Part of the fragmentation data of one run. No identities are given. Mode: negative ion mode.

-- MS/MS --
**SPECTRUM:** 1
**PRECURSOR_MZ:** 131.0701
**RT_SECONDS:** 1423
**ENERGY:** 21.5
n	m/z	Abundance
1	70.905	5820
2	85.064	3462
3	87.044	10000
4	113.023	1376
5	113.925	4265
6	131.070	7183

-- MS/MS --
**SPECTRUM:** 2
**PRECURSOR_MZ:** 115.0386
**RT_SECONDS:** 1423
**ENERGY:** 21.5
n	m/z	Abundance
1	68.994	6407
2	75.016	546
3	97.930	867
4	99.924	10000

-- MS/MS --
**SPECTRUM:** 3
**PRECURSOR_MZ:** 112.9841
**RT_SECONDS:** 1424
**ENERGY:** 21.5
n	m/z	Abundance
1	68.994	10000
2	112.984	1025

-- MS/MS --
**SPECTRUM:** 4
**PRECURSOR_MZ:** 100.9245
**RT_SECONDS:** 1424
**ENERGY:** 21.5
n	m/z	Abundance
1	99.924	3523
2	100.924	4116
3	100.932	10000
4	101.023	191

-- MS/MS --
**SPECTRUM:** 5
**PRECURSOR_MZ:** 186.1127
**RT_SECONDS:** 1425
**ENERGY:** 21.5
n	m/z	Abundance
1	71.059	190
2	71.062	854
3	125.096	5742
4	142.095	201
5	142.123	205
6	142.897	284
7	143.070	214
8	158.892	427
9	186.113	10000

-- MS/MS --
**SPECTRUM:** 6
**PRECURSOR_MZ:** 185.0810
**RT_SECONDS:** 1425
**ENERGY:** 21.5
n	m/z	Abundance
1	123.080	2200
2	125.096	2881
3	140.899	2844
4	141.091	10000
5	156.894	2786
6	185.081	6870

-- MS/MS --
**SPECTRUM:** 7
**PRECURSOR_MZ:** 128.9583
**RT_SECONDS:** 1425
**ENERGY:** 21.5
n	m/z	Abundance
1	85.028	10000
2	99.924	2035
3	101.023	5122
4	113.133	1779

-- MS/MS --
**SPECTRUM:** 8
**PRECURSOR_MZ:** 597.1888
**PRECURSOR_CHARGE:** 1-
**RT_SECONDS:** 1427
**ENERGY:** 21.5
n	m/z	Abundance
1	93.048	357
2	100.914	355
3	100.932	1621
4	112.984	1503
5	115.919	5205
6	127.009	349
7	158.974	10000
8	444.879	412
9	505.436	459
10	531.529	406

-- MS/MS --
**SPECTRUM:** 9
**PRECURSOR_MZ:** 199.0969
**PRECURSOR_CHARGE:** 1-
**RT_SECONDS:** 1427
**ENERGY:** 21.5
n	m/z	Abundance
1	96.925	2223
2	103.939	805
3	110.941	3191
4	111.080	1256
5	137.096	1974
6	155.071	1667
7	155.107	5845
8	156.894	7310
9	166.889	1544
10	199.097	10000

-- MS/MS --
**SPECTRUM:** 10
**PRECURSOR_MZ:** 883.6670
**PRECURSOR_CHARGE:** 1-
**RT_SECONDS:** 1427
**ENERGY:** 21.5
n	m/z	Abundance
1	63.286	1136
2	70.319	10000
3	79.790	986
4	97.266	1179
5	101.363	1188
6	113.823	1254
7	224.557	1088
8	257.601	1313
9	507.905	1136

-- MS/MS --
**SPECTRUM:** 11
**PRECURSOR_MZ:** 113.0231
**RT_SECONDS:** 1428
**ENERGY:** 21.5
n	m/z	Abundance
1	68.994	10000

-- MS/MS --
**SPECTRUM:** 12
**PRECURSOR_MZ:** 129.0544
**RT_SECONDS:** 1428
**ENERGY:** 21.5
n	m/z	Abundance
1	66.982	554
2	69.066	4443
3	69.070	10000
4	85.028	2510
5	97.108	587
6	99.924	858
7	101.023	1528
8	105.131	570
9	129.055	1150

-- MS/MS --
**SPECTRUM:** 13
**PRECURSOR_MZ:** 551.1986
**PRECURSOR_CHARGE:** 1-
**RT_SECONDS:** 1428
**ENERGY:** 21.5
n	m/z	Abundance
1	68.994	1004
2	112.984	10000

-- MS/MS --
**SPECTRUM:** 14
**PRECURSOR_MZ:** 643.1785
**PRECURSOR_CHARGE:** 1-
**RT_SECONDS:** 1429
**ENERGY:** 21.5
n	m/z	Abundance
1	100.932	1906
2	115.919	4504
3	158.974	10000
4	223.083	367
5	227.093	380
6	272.114	411

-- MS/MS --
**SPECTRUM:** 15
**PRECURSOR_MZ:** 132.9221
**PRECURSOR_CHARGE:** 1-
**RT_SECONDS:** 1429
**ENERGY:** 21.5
n	m/z	Abundance
1	100.932	683
2	115.919	10000
3	116.919	551
4	132.922	2032

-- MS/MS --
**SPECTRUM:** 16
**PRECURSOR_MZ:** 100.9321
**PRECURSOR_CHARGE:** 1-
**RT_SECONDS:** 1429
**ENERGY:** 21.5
n	m/z	Abundance
1	51.060	52
2	62.073	56
3	69.041	55
4	100.932	10000

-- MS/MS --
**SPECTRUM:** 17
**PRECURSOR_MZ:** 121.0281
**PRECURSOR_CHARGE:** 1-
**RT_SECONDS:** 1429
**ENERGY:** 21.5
n	m/z	Abundance
1	70.901	1174
2	94.028	479
3	121.028	10000

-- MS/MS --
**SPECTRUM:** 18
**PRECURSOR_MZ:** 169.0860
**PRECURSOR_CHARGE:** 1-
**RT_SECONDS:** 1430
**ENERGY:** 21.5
n	m/z	Abundance
1	71.049	762
2	97.064	746
3	125.059	1097
4	125.096	10000
5	169.086	3887

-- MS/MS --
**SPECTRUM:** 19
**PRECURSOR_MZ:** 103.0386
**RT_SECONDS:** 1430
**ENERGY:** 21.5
n	m/z	Abundance
1	57.033	10000
2	59.049	1646
3	67.951	587
4	100.924	1281
5	103.039	3835

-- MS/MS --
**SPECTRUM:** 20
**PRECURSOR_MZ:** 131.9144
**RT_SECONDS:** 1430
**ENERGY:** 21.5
n	m/z	Abundance
1	70.021	629
2	70.025	753
3	99.924	620
4	100.932	613
5	115.919	10000

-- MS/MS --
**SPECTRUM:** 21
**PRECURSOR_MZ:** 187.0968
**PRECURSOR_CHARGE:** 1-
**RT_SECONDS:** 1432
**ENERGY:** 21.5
n	m/z	Abundance
1	99.924	183
2	125.096	4619
3	126.099	252
4	142.897	751
5	143.070	151
6	143.898	928
7	158.892	1301
8	159.893	1447
9	169.086	173
10	187.097	10000

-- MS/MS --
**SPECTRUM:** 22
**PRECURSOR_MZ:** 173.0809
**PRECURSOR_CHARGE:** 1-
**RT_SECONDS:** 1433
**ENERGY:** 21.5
n	m/z	Abundance
1	59.012	467
2	99.924	518
3	100.932	213
4	111.080	5347
5	115.919	601
6	116.927	621
7	129.054	334
8	129.091	484
9	129.878	1528
10	173.081	10000

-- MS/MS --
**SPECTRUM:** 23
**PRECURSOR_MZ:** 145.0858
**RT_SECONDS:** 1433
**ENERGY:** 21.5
n	m/z	Abundance
1	83.049	681
2	99.080	524
3	99.924	549
4	100.932	4492
5	101.059	984
6	101.932	526
7	115.919	10000
8	116.919	1146
9	116.927	356
10	145.086	581

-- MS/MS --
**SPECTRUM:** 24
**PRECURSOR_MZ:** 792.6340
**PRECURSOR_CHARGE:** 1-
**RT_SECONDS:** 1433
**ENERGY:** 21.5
n	m/z	Abundance
1	68.994	1214
2	70.949	375
3	112.984	10000

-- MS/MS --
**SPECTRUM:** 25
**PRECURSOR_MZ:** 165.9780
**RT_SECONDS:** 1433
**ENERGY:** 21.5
n	m/z	Abundance
1	122.060	332
2	165.978	10000

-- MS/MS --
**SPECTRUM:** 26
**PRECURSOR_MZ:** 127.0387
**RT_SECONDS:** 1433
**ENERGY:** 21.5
n	m/z	Abundance
1	83.049	10000
2	92.943	3941
3	124.128	4113
4	127.039	7923

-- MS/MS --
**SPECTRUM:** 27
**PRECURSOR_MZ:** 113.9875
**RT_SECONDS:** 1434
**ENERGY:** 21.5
n	m/z	Abundance
1	59.049	472
2	68.994	10000
3	69.998	8545
4	70.924	765
5	97.930	1327
6	113.988	1847

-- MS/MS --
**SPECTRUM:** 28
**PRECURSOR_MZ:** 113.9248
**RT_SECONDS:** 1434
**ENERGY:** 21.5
n	m/z	Abundance
1	68.994	10000
2	69.998	9570
3	70.907	800
4	97.930	1152
5	113.925	9165

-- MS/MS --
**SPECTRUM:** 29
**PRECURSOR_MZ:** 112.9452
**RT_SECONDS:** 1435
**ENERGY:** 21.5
n	m/z	Abundance
1	68.994	10000

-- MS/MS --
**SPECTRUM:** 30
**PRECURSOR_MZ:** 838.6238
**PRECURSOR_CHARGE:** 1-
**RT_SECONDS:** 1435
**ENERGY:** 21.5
n	m/z	Abundance
1	100.932	1713
2	115.919	4187
3	158.974	10000

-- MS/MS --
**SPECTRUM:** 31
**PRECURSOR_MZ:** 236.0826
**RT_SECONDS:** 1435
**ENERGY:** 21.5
n	m/z	Abundance
1	91.930	2024
2	103.919	2206
3	135.992	952
4	162.893	1105
5	174.009	1953
6	176.024	6704
7	178.040	10000
8	203.940	2942
9	204.939	1753
10	236.083	2045

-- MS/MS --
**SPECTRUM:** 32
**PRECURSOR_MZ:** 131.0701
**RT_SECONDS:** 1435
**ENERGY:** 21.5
n	m/z	Abundance
1	71.099	4194
2	85.064	2722
3	87.044	10000
4	98.937	746
5	99.924	3662
6	113.023	1096
7	113.925	6899
8	131.070	5381

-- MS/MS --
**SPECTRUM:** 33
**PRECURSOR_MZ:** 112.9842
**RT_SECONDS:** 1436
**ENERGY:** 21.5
n	m/z	Abundance
1	68.994	10000
2	112.984	964

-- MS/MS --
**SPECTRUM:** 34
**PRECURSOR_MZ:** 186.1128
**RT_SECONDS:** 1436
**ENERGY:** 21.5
n	m/z	Abundance
1	59.012	217
2	125.096	6758
3	127.888	516
4	141.904	295
5	142.122	257
6	142.897	1049
7	156.893	205
8	158.892	1749
9	169.086	372
10	186.113	10000

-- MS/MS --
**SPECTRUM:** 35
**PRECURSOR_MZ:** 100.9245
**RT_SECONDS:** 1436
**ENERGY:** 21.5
n	m/z	Abundance
1	99.924	3401
2	100.902	95
3	100.925	3823
4	100.932	10000
5	100.966	76
6	101.023	72

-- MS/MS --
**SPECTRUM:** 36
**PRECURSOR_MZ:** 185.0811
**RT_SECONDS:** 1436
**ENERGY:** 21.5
n	m/z	Abundance
1	125.096	2452
2	127.888	1021
3	138.889	1078
4	139.889	1044
5	140.899	8354
6	141.055	919
7	141.091	9487
8	141.904	1044
9	156.894	10000
10	185.081	5830

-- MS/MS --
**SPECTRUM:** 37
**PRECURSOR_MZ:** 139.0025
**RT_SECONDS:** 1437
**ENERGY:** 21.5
n	m/z	Abundance
1	96.959	4624
2	111.008	8906
3	139.003	10000

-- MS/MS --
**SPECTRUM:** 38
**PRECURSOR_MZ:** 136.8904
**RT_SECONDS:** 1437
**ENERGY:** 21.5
n	m/z	Abundance
1	93.033	4114
2	93.044	573
3	136.890	10000

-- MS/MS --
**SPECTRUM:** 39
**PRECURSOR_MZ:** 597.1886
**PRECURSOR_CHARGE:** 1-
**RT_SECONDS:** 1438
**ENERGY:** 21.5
n	m/z	Abundance
1	79.964	304
2	100.932	1490
3	112.984	1252
4	115.919	3911
5	158.974	10000
6	315.384	331

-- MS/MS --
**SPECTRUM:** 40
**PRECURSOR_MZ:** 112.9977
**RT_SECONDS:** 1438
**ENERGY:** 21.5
n	m/z	Abundance
1	68.994	10000

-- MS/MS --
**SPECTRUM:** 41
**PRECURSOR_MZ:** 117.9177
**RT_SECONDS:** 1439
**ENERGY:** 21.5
n	m/z	Abundance
1	99.924	10000
2	100.924	1774
3	101.923	420
4	117.918	3439

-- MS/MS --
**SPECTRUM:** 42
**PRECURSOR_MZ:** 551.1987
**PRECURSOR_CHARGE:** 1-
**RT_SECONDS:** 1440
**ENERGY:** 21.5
n	m/z	Abundance
1	68.994	972
2	70.943	955
3	112.984	10000

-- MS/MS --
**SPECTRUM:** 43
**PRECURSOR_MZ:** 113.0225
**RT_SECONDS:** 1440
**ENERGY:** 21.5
n	m/z	Abundance
1	68.994	10000

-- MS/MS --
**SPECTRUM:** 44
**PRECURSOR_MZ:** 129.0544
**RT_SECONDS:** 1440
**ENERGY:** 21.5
n	m/z	Abundance
1	85.028	10000
2	99.924	4226
3	101.023	2484
4	129.054	4282

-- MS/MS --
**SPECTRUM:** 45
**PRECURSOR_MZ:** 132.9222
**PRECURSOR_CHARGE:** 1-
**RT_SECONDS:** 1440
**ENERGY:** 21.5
n	m/z	Abundance
1	100.932	557
2	115.919	10000
3	116.920	495
4	132.922	1776

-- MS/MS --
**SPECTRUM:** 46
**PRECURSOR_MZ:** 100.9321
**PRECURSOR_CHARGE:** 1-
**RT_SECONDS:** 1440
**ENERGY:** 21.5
n	m/z	Abundance
1	52.983	61
2	52.986	52
3	57.033	65
4	86.081	53
5	100.932	10000

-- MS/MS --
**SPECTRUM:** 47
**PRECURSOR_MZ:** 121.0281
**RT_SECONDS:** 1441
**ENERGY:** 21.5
n	m/z	Abundance
1	56.952	183
2	70.902	1206
3	94.028	642
4	101.873	179
5	121.028	10000

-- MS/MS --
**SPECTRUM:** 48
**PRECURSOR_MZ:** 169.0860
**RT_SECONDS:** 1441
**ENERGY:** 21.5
n	m/z	Abundance
1	71.049	868
2	97.064	442
3	123.080	306
4	125.059	829
5	125.096	10000
6	126.099	535
7	169.086	3833

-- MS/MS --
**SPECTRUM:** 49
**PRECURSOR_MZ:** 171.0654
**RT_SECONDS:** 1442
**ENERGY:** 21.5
n	m/z	Abundance
1	59.012	523
2	83.049	752
3	99.080	648
4	109.064	866
5	111.080	466
6	127.075	10000
7	127.111	1381
8	134.118	445
9	171.065	2346

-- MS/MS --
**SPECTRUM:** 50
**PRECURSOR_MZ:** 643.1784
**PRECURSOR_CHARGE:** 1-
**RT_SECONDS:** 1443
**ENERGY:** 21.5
n	m/z	Abundance
1	71.033	3022
2	100.932	1635
3	115.919	4954
4	158.974	10000
5	181.970	539
6	254.151	560
7	267.933	562
8	283.235	531
9	296.186	609
10	397.844	566

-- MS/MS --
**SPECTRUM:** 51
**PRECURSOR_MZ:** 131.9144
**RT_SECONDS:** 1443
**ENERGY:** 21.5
n	m/z	Abundance
1	99.924	718
2	100.932	539
3	115.919	10000

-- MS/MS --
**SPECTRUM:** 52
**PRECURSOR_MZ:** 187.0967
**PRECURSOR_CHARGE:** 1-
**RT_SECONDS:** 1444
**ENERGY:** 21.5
n	m/z	Abundance
1	99.924	234
2	125.096	5190
3	126.099	252
4	142.897	782
5	143.898	848
6	158.892	1256
7	159.893	1656
8	187.097	10000

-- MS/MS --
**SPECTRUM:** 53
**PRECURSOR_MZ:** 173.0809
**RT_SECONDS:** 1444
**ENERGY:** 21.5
n	m/z	Abundance
1	59.012	576
2	99.924	887
3	100.932	257
4	111.080	5610
5	115.919	403
6	116.927	546
7	127.112	222
8	129.091	430
9	129.878	1761
10	173.081	10000

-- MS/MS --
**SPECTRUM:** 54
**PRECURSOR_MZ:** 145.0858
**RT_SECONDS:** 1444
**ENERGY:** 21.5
n	m/z	Abundance
1	83.049	848
2	99.924	404
3	100.932	4219
4	101.059	971
5	101.932	424
6	115.919	10000
7	116.919	930
8	116.927	451
9	145.086	634

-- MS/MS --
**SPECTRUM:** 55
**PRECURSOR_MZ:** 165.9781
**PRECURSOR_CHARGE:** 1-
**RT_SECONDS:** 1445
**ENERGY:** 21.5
n	m/z	Abundance
1	63.019	187
2	122.059	387
3	134.059	196
4	165.978	10000

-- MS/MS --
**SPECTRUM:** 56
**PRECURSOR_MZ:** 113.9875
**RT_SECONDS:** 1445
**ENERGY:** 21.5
n	m/z	Abundance
1	68.994	10000
2	69.998	8462
3	70.927	870
4	97.930	894
5	113.987	2157

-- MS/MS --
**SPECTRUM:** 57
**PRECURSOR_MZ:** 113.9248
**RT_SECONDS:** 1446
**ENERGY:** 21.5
n	m/z	Abundance
1	59.049	383
2	68.994	10000
3	69.998	9224
4	97.930	818
5	113.925	6694

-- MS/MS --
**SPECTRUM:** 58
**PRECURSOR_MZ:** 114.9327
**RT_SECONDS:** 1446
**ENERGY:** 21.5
n	m/z	Abundance
1	68.994	4138
2	94.936	193
3	97.930	1017
4	99.924	4700
5	114.933	10000

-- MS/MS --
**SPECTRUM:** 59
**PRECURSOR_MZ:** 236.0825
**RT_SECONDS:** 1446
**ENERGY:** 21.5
n	m/z	Abundance
1	70.945	3669
2	91.930	2428
3	103.919	3440
4	135.992	1265
5	174.009	2678
6	176.025	7729
7	178.040	10000
8	203.940	1783
9	204.940	2546
10	236.083	2810

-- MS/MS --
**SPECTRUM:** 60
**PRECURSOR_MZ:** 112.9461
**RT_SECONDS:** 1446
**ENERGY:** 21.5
n	m/z	Abundance
1	68.994	10000

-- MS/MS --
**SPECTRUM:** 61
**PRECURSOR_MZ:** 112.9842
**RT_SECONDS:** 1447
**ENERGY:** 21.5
n	m/z	Abundance
1	68.994	10000
2	112.984	1022

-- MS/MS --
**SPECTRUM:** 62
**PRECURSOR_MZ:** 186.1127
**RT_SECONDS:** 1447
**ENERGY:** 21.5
n	m/z	Abundance
1	97.914	188
2	125.096	6250
3	127.888	432
4	139.888	393
5	141.903	322
6	142.897	623
7	158.892	1163
8	186.113	10000

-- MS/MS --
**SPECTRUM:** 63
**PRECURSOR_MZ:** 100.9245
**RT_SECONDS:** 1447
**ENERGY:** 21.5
n	m/z	Abundance
1	59.039	218
2	100.925	10000

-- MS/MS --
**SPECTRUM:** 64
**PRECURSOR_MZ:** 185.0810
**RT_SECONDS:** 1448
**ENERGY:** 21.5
n	m/z	Abundance
1	70.904	1433
2	70.908	2135
3	123.080	1294
4	125.096	3242
5	138.890	1544
6	139.889	962
7	140.899	5200
8	141.091	10000
9	156.894	7974
10	185.081	7358

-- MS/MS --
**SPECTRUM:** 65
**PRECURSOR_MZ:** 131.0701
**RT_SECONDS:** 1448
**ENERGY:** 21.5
n	m/z	Abundance
1	85.065	2118
2	87.044	10000
3	99.924	2238
4	113.925	6929
5	115.897	844
6	131.070	4026

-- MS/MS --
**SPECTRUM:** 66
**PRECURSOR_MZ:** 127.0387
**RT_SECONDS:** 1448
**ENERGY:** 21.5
n	m/z	Abundance
1	83.049	10000
2	110.070	2015
3	127.039	5483

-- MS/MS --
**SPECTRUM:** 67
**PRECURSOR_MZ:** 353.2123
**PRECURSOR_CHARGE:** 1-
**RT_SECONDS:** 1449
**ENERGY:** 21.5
n	m/z	Abundance
1	153.133	274
2	191.233	290
3	310.834	352
4	353.212	10000

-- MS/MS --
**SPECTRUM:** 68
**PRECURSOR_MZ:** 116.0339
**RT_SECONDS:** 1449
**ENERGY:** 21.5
n	m/z	Abundance
1	72.044	434
2	73.028	1445
3	98.023	616
4	99.924	10000

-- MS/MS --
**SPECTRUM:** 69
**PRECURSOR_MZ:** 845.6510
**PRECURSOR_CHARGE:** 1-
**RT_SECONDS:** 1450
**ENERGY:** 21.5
n	m/z	Abundance
1	155.042	10000
2	331.673	8271
3	607.055	8979
4	628.607	9385
5	824.764	9673

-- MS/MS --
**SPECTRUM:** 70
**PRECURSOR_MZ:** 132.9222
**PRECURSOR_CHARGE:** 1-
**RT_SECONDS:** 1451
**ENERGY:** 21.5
n	m/z	Abundance
1	100.932	531
2	115.919	10000
3	116.919	439
4	132.922	1835

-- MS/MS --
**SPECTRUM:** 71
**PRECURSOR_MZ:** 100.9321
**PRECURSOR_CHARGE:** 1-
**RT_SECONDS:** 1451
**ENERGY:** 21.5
n	m/z	Abundance
1	59.982	232
2	100.932	10000

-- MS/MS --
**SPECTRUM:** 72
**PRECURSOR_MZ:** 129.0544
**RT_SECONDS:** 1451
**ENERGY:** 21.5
n	m/z	Abundance
1	70.941	10000
2	70.945	2603
3	85.028	9375
4	101.023	3145
5	105.920	1705
6	107.850	1997

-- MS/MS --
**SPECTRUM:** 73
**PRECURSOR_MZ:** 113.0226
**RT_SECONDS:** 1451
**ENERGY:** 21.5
n	m/z	Abundance
1	68.994	10000

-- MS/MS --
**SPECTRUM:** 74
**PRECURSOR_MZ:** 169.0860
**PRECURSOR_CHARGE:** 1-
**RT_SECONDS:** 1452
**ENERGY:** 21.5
n	m/z	Abundance
1	71.049	873
2	92.926	344
3	97.064	429
4	123.079	371
5	125.060	955
6	125.096	10000
7	169.086	4617

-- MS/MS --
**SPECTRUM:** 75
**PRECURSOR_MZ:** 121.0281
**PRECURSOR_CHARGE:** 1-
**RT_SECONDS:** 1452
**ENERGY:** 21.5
n	m/z	Abundance
1	51.928	207
2	60.899	247
3	94.028	665
4	107.020	225
5	121.028	10000

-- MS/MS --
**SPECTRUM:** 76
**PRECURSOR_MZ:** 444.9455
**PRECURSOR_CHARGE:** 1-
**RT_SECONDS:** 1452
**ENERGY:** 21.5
n	m/z	Abundance
1	50.201	1096
2	58.537	1028
3	70.277	10000
4	120.482	1154
5	158.707	1092
6	158.852	1129
7	295.587	1371
8	392.246	1373
9	429.397	1692

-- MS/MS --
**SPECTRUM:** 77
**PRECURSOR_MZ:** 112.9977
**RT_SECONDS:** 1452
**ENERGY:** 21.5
n	m/z	Abundance
1	68.994	10000

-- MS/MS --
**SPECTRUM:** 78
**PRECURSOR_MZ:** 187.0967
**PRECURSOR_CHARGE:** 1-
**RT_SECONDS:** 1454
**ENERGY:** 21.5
n	m/z	Abundance
1	59.012	190
2	125.096	4993
3	126.099	186
4	143.070	188
5	159.893	269
6	169.086	188
7	187.097	10000

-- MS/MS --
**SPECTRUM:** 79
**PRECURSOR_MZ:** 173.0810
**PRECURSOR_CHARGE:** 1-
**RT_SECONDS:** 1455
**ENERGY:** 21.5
n	m/z	Abundance
1	59.012	462
2	111.080	5923
3	112.084	180
4	127.111	210
5	129.055	289
6	129.090	470
7	145.086	190
8	173.081	10000

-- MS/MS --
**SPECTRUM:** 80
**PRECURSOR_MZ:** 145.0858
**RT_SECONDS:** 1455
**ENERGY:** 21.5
n	m/z	Abundance
1	59.913	962
2	69.925	799
3	83.049	8872
4	99.080	4392
5	100.932	3806
6	101.059	8984
7	115.919	10000
8	116.920	1348
9	127.883	912
10	145.086	5239

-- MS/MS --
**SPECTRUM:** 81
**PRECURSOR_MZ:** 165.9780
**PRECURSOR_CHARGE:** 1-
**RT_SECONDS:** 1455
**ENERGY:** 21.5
n	m/z	Abundance
1	99.911	278
2	113.130	261
3	122.023	283
4	122.060	501
5	138.018	349
6	165.978	10000

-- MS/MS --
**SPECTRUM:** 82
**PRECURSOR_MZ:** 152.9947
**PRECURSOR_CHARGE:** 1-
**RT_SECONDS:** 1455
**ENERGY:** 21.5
n	m/z	Abundance
1	54.042	546
2	72.016	626
3	78.957	1490
4	92.928	1365
5	96.968	693
6	109.028	968
7	109.064	1904
8	125.023	657
9	152.995	10000

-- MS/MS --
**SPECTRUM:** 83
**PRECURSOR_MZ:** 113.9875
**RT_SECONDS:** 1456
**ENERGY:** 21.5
n	m/z	Abundance
1	59.049	667
2	68.994	10000
3	69.998	8882
4	70.901	628
5	70.906	1610
6	77.094	367
7	97.930	509
8	113.988	1643

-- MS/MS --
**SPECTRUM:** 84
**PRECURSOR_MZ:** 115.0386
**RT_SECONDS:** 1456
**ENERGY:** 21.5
n	m/z	Abundance
1	68.994	10000
2	71.049	1042
3	99.924	5513
4	115.039	1906

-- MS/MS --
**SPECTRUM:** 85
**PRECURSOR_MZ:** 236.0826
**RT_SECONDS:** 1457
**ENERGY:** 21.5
n	m/z	Abundance
1	87.924	952
2	91.930	2815
3	103.919	1288
4	104.078	732
5	174.009	3115
6	174.035	849
7	176.024	6675
8	178.040	10000
9	203.940	1008
10	236.083	2086

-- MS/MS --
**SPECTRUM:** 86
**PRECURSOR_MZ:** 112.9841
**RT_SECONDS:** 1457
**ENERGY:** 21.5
n	m/z	Abundance
1	68.994	10000
2	112.984	914

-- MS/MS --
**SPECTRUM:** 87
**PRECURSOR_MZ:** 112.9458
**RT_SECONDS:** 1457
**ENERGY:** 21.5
n	m/z	Abundance
1	68.994	10000

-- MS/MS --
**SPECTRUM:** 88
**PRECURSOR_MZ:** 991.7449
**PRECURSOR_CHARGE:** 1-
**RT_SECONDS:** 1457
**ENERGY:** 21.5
n	m/z	Abundance
1	129.096	140
2	241.217	452
3	255.233	1053
4	279.233	239
5	657.102	137
6	729.524	240
7	735.512	621
8	742.249	137
9	749.522	358
10	991.746	10000

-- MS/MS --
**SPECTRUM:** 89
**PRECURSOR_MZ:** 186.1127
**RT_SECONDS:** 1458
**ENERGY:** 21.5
n	m/z	Abundance
1	71.063	1038
2	125.096	5972
3	127.889	306
4	139.888	183
5	141.904	319
6	142.095	199
7	143.106	275
8	158.892	446
9	162.036	193
10	186.113	10000

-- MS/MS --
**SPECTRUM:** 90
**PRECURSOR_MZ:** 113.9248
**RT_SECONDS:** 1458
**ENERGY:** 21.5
n	m/z	Abundance
1	59.049	507
2	68.994	10000
3	69.998	8862
4	70.008	2527
5	97.930	376
6	113.925	2969

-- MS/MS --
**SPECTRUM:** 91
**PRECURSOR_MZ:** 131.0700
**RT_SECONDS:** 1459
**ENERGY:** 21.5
n	m/z	Abundance
1	85.064	2542
2	87.044	10000
3	113.925	2866
4	126.996	699
5	131.070	4448

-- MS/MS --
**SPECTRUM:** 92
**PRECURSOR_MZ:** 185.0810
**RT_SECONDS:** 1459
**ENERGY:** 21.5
n	m/z	Abundance
1	123.080	1439
2	125.096	2959
3	127.888	632
4	138.890	871
5	140.899	2693
6	141.091	10000
7	141.904	1049
8	156.894	3914
9	167.070	764
10	185.081	7031

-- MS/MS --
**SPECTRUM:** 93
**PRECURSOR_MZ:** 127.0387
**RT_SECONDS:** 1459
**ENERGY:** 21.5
n	m/z	Abundance
1	64.928	2015
2	70.906	10000
3	70.941	2202
4	83.049	9751
5	127.038	2378

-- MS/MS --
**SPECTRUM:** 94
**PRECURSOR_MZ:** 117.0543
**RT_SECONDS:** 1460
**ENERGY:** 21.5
n	m/z	Abundance
1	71.049	424
2	73.028	3031
3	99.924	10000
4	100.924	1278
5	117.054	492

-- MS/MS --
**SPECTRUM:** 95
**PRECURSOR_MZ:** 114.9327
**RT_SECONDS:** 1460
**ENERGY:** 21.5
n	m/z	Abundance
1	68.994	6138
2	69.997	389
3	71.012	621
4	71.049	622
5	97.930	975
6	99.924	6309
7	114.933	10000

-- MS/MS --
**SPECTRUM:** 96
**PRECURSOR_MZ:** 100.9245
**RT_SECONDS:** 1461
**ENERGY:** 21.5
n	m/z	Abundance
1	70.082	2580
2	100.924	10000

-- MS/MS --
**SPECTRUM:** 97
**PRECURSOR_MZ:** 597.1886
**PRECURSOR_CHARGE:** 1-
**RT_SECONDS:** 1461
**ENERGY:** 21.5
n	m/z	Abundance
1	93.043	529
2	100.932	1536
3	112.984	1530
4	115.919	4343
5	158.974	10000
6	208.938	600
7	210.163	535
8	296.098	643
9	307.870	609
10	515.298	602

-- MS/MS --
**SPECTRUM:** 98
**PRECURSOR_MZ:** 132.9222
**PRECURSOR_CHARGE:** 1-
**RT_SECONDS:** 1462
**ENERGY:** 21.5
n	m/z	Abundance
1	100.932	638
2	115.919	10000
3	116.919	334
4	132.922	1724

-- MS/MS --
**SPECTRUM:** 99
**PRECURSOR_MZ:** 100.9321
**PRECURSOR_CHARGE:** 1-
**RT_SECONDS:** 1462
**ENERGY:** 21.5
n	m/z	Abundance
1	95.062	81
2	100.932	10000

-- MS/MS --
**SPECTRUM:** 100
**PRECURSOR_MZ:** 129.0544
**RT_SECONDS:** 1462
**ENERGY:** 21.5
n	m/z	Abundance
1	53.984	1696
2	66.917	2085
3	85.028	10000
4	99.924	2451
5	101.023	3396
6	129.054	4338

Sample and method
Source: Solanum lycopersicum
Instrument: Thermo Q Exactive Plus Orbitrap
Study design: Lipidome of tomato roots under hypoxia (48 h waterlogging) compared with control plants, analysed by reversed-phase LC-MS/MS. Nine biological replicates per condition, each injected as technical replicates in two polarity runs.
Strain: Moneymaker
Extract: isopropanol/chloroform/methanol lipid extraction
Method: C30 reversed phase, negative mode
Treatment: hypoxia (48 h waterlogging)
Material: roots
Data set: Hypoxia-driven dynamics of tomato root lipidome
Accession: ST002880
